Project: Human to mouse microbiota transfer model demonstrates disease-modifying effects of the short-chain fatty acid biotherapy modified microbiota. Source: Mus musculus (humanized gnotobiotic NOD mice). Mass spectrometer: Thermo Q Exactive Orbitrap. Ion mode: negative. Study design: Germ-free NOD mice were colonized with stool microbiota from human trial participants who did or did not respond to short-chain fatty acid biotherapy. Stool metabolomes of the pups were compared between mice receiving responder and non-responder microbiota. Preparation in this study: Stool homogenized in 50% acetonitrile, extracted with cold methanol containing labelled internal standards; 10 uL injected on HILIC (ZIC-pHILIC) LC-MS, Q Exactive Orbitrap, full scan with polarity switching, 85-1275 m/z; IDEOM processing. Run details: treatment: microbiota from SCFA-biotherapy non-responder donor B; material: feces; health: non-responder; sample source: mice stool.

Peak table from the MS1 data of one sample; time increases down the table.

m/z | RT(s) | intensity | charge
241.0986 | 458 | 2.3e6 | -
276.0872 | 458 | 2.3e6 | -
209.0816 | 458 | 2.2e6 | -
227.0926 | 458 | 2.2e6 | -
339.1561 | 458 | 2.2e6 | -
301.1193 | 458 | 2.1e6 | -
292.0829 | 458 | 2.1e6 | -
265.1193 | 458 | 2.1e6 | -
123.0450 | 458 | 2.0e6 | -
583.2902 | 458 | 2.0e6 | -
364.1038 | 458 | 2.0e6 | -
349.0925 | 458 | 2.0e6 | -
204.0324 | 458 | 1.9e6 | -
456.2358 | 458 | 1.9e6 | -
247.1183 | 458 | 1.9e6 | -
401.2173 | 458 | 1.9e6 | -
215.0924 | 458 | 1.9e6 | -
145.0504 | 458 | 1.9e6 | -
268.1188 | 458 | 1.8e6 | -
155.0348 | 458 | 1.8e6 | -
188.0353 | 458 | 1.8e6 | -
162.0558 | 458 | 1.8e6 | -
383.0976 | 458 | 1.8e6 | -
352.1038 | 458 | 1.8e6 | -
383.2073 | 458 | 1.7e6 | -
459.0919 | 458 | 1.7e6 | -
521.1280 | 458 | 1.7e6 | -
237.0769 | 458 | 1.7e6 | -
258.0979 | 458 | 1.7e6 | -
475.1247 | 458 | 1.7e6 | -
183.0297 | 458 | 1.6e6 | -
227.1388 | 458 | 1.6e6 | -
315.0715 | 458 | 1.6e6 | -
309.0615 | 458 | 1.6e6 | -
115.0399 | 458 | 1.6e6 | -
197.0818 | 458 | 1.5e6 | -
327.1073 | 458 | 1.4e6 | -
265.0710 | 458 | 1.4e6 | -
87.0086 | 458 | 1.3e6 | -
185.0645 | 458 | 1.3e6 | -
223.1087 | 459 | 2.8e6 | -
304.0831 | 459 | 2.8e6 | -
348.1084 | 459 | 2.7e6 | -
368.1340 | 459 | 2.6e6 | -
653.3356 | 459 | 2.6e6 | -
260.1136 | 459 | 2.6e6 | -
502.3246 | 459 | 2.5e6 | -
233.1025 | 459 | 2.5e6 | -
256.0821 | 459 | 2.5e6 | -
361.0924 | 459 | 2.5e6 | -
306.0978 | 459 | 2.5e6 | -
324.1309 | 459 | 2.4e6 | -
322.0929 | 459 | 2.4e6 | -
170.0821 | 459 | 2.4e6 | -
297.0974 | 459 | 2.4e6 | -
201.0767 | 459 | 2.4e6 | -
323.1614 | 459 | 2.4e6 | -
212.0923 | 459 | 2.4e6 | -
183.0660 | 459 | 2.3e6 | -
320.1136 | 459 | 2.3e6 | -
540.2554 | 459 | 2.3e6 | -
310.1287 | 459 | 2.2e6 | -
248.0925 | 459 | 2.2e6 | -
381.2276 | 459 | 2.2e6 | -
308.0768 | 459 | 2.2e6 | -
172.0978 | 459 | 2.2e6 | -
314.1239 | 459 | 2.1e6 | -
203.0832 | 459 | 2.1e6 | -
277.1208 | 459 | 2.1e6 | -
621.2649 | 459 | 2.1e6 | -
194.0458 | 459 | 2.1e6 | -
134.0471 | 459 | 2.0e6 | -
154.0508 | 459 | 2.0e6 | -
281.1144 | 459 | 2.0e6 | -
153.0556 | 459 | 2.0e6 | -
264.6232 | 459 | 2.0e6 | -
189.0766 | 459 | 2.0e6 | -
154.0623 | 459 | 2.0e6 | -
210.0407 | 459 | 2.0e6 | -
226.1083 | 459 | 1.9e6 | -
326.1240 | 459 | 1.9e6 | -
275.0775 | 459 | 1.9e6 | -
943.4885 | 459 | 1.9e6 | -
183.0772 | 459 | 1.9e6 | -
131.0348 | 459 | 1.9e6 | -
340.1039 | 459 | 1.9e6 | -
262.0720 | 459 | 1.9e6 | -
235.1080 | 459 | 1.8e6 | -
421.1600 | 459 | 1.8e6 | -
351.1087 | 459 | 1.8e6 | -
141.0556 | 459 | 1.8e6 | -
382.1144 | 459 | 1.7e6 | -
223.6149 | 459 | 1.7e6 | -
278.0676 | 459 | 1.7e6 | -
167.0713 | 459 | 1.7e6 | -
393.2637 | 459 | 1.7e6 | -
305.6260 | 459 | 1.7e6 | -
437.2538 | 459 | 1.7e6 | -
467.1175 | 459 | 1.6e6 | -
263.0227 | 459 | 1.6e6 | -
